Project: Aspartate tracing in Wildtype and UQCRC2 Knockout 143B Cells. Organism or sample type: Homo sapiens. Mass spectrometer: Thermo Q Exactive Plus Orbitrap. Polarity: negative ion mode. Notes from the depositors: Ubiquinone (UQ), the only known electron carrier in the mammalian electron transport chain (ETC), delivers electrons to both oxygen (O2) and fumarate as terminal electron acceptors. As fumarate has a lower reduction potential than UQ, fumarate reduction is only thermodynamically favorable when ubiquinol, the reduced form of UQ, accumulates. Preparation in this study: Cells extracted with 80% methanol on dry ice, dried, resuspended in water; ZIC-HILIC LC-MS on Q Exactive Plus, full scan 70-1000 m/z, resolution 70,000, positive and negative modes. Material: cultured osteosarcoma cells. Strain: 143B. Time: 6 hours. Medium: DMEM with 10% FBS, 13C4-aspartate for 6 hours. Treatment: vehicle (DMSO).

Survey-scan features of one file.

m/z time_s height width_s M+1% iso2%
81.044 722 3.6e4 9 - -
181.086 722 3.5e4 32 - -
157.132 722 3.1e4 10 - -
122.043 722 2.3e4 20 - -
157.129 724 6.6e4 31 - -
108.020 724 3.3e4 6 - -
214.859 724 2.7e4 20 - -
294.831 725 1.7e5 57 - -
543.951 725 3.2e4 31 - -
113.034 725 2.7e4 16 - -
157.116 726 6.3e4 9 - -
160.891 726 3.8e4 20 - -
132.899 726 3.8e4 51 - -
197.894 726 2.6e4 15 - -
579.027 728 1.1e5 16 18 -
521.983 728 9.5e4 25 - -
217.853 728 4.6e4 52 - -
177.902 728 3.5e4 38 - -
77.968 728 3.2e4 12 - -
76.990 728 2.7e4 39 - -
109.028 728 2.6e4 13 - -
105.018 729 3.2e4 42 - -
198.923 729 3.1e4 26 - -
144.073 729 3.1e4 20 - -
216.853 731 2.1e5 55 - -
108.019 731 4.2e4 6 - -
91.930 731 3.1e4 9 - -
113.034 731 3.1e4 12 - -
105.054 731 2.7e4 32 - -
75.993 731 2.6e4 41 - -
152.070 731 2.4e4 7 - -
153.054 731 2.3e4 12 - -
132.055 732 1.9e5 9 - -
83.024 732 1.5e5 9 - -
145.050 732 1.4e5 7 - -
148.050 732 1.3e5 6 - -
118.040 732 1.0e5 7 - -
120.055 732 9.6e4 7 - -
91.029 732 9.1e4 9 - -
134.035 732 9.1e4 7 - -
130.040 732 8.0e4 7 - -
121.051 732 7.9e4 6 - -
136.050 732 7.7e4 7 - -
163.061 732 7.7e4 9 - -
105.044 732 6.6e4 6 - -
133.051 732 6.4e4 6 - -
124.050 732 5.5e4 6 - -
158.943 732 3.9e4 50 - -
134.959 732 3.6e4 60 - -
99.019 732 3.2e4 54 - -
187.107 732 2.4e4 7 - -
125.034 732 2.4e4 18 - -
122.035 734 6.7e4 7 - -
164.115 734 3.6e4 48 - -
156.102 734 3.4e4 36 - -
127.050 734 3.0e4 32 - -
120.044 734 2.9e4 47 - -
337.796 735 4.2e4 27 - -
151.075 735 3.8e4 34 - -
165.055 735 3.3e4 39 - -
270.888 735 3.3e4 17 - -
342.798 735 2.4e4 31 - -
340.796 737 6.1e4 26 - -
328.046 737 2.5e4 45 - -
157.117 738 5.6e4 9 - -
338.795 738 4.2e4 32 - -
116.933 740 4.2e4 25 - -
149.060 740 3.0e4 15 - -
156.907 740 3.0e4 32 - -
195.138 740 2.8e4 20 - -
157.116 741 6.9e4 13 - -
150.066 741 4.0e4 6 - -
84.008 741 3.2e4 16 - -
334.797 742 3.1e4 42 - -
187.107 742 2.7e4 20 - -
237.134 742 2.6e4 10 - -
400.762 744 2.7e4 32 - -
339.796 744 2.6e4 34 - -
139.039 744 2.4e4 12 - -
108.020 745 4.4e4 9 - -
231.014 745 3.4e4 17 - -
214.926 745 2.4e4 7 - -
157.129 747 6.9e4 10 - -
159.893 747 5.9e4 58 - -
125.899 747 4.5e4 12 - -
113.034 747 3.4e4 19 - -
236.870 748 1.4e5 42 - -
239.871 748 1.4e5 80 - -
242.872 748 1.4e5 66 - -
164.894 748 4.2e4 28 - -
126.055 748 3.5e4 97 - -
180.957 748 3.1e4 66 - -
137.891 748 2.9e4 32 - -
179.055 748 2.8e4 10 - -
206.046 748 2.7e4 16 - -
172.097 748 2.6e4 10 - -
144.065 748 2.6e4 12 - -
78.965 748 2.4e4 29 - -
165.091 748 2.4e4 7 - -
214.189 748 2.3e4 31 - -
234.872 750 2.1e5 76 - -
162.892 750 8.0e4 55 - -
130.040 750 6.2e4 16 - -
160.891 750 5.8e4 41 - -
105.044 750 4.3e4 13 - -
161.893 750 3.6e4 38 - -
151.075 750 3.2e4 16 - -
158.892 750 2.9e4 29 - -
91.029 751 6.5e4 13 - -
115.919 751 3.2e4 35 - -
164.107 751 2.7e4 19 - -
241.869 753 2.5e4 29 - -
116.933 754 3.0e4 10 - -
132.029 754 2.8e4 35 - -
265.057 756 6.8e4 16 - -
176.894 756 3.9e4 169 - -
243.081 756 3.1e4 20 - -
97.039 756 2.3e4 7 - -
122.035 757 1.1e5 6 - -
148.050 757 9.7e4 15 - -
118.040 757 7.2e4 13 - -
136.050 757 7.0e4 12 - -
134.035 757 6.8e4 20 - -
121.051 757 6.7e4 13 - -
150.066 757 5.3e4 13 - -
156.894 757 4.4e4 70 - -
186.077 757 3.9e4 13 - -
124.050 757 3.8e4 10 - -
146.100 757 3.8e4 20 - -
110.035 757 3.7e4 7 - -
116.933 757 3.5e4 19 - -
84.008 757 3.1e4 46 - -
125.034 757 2.7e4 12 - -
187.061 757 2.7e4 7 - -
185.077 757 2.6e4 9 - -
193.026 757 2.6e4 7 - -
203.088 758 7.9e4 17 - -
157.115 758 6.3e4 17 - -
265.044 758 5.3e4 17 - -
133.990 758 4.9e4 63 - -
143.034 758 3.9e4 38 - -
125.899 758 3.7e4 6 - -
136.996 758 3.4e4 13 - -
99.080 758 2.7e4 26 - -
126.091 758 2.6e4 16 - -
186.157 758 2.5e4 12 - -
195.138 758 2.5e4 9 - -
157.013 758 2.4e4 10 - -
110.023 760 1.7e5 7 - -
116.923 760 2.8e4 9 - -
175.024 761 4.7e4 17 - -
108.020 761 3.7e4 13 - -
120.044 761 2.7e4 19 - -
137.891 761 2.4e4 12 - -
101.023 763 1.9e5 20 - -
139.006 763 4.3e4 50 - -
153.054 763 2.9e4 6 - -
150.055 763 2.8e4 12 - -
184.097 764 3.3e4 17 - -
157.131 764 3.0e4 10 - -
443.941 764 2.5e4 13 - -
445.941 765 4.7e4 15 - -
441.943 765 4.2e4 13 - -
440.008 766 6.5e4 15 25 -
172.060 766 6.2e4 13 - -
444.942 766 4.5e4 15 - -
152.070 766 3.2e4 61 - -
164.107 766 2.6e4 12 - -
111.007 767 2.0e5 9 - -
306.065 767 1.1e5 12 7 -
216.051 767 9.8e4 16 - -
196.061 767 5.5e4 16 - -
323.072 767 5.2e4 13 - -
125.899 767 4.4e4 9 - -
305.061 767 4.1e4 13 - -
421.992 767 3.4e4 10 - -
449.944 767 2.7e4 13 - -
406.001 767 2.3e4 87 - -
358.018 767 4.4e4 16 - -
663.113 767 3.9e4 12 26 -
417.993 767 3.8e4 13 12 -
364.026 767 3.2e4 16 21 -
243.061 767 2.8e4 13 - -
98.023 769 1.8e5 7 - -
440.021 769 5.7e4 15 9 -
233.030 769 5.7e4 12 - -
82.040 769 3.4e4 23 - -
202.942 769 3.2e4 39 - -
144.073 769 3.0e4 41 - -
462.004 769 2.8e4 17 - -
284.041 769 8.7e4 13 - -
342.031 769 7.8e4 16 20 12
447.942 769 6.4e4 15 15 -
461.990 769 4.1e4 16 24 -
424.001 769 3.6e4 10 - -
446.942 769 3.1e4 15 - -
295.831 769 2.7e4 19 - -
324.075 770 1.2e5 13 - -
157.116 770 6.6e4 12 - -
215.128 770 3.6e4 157 - -
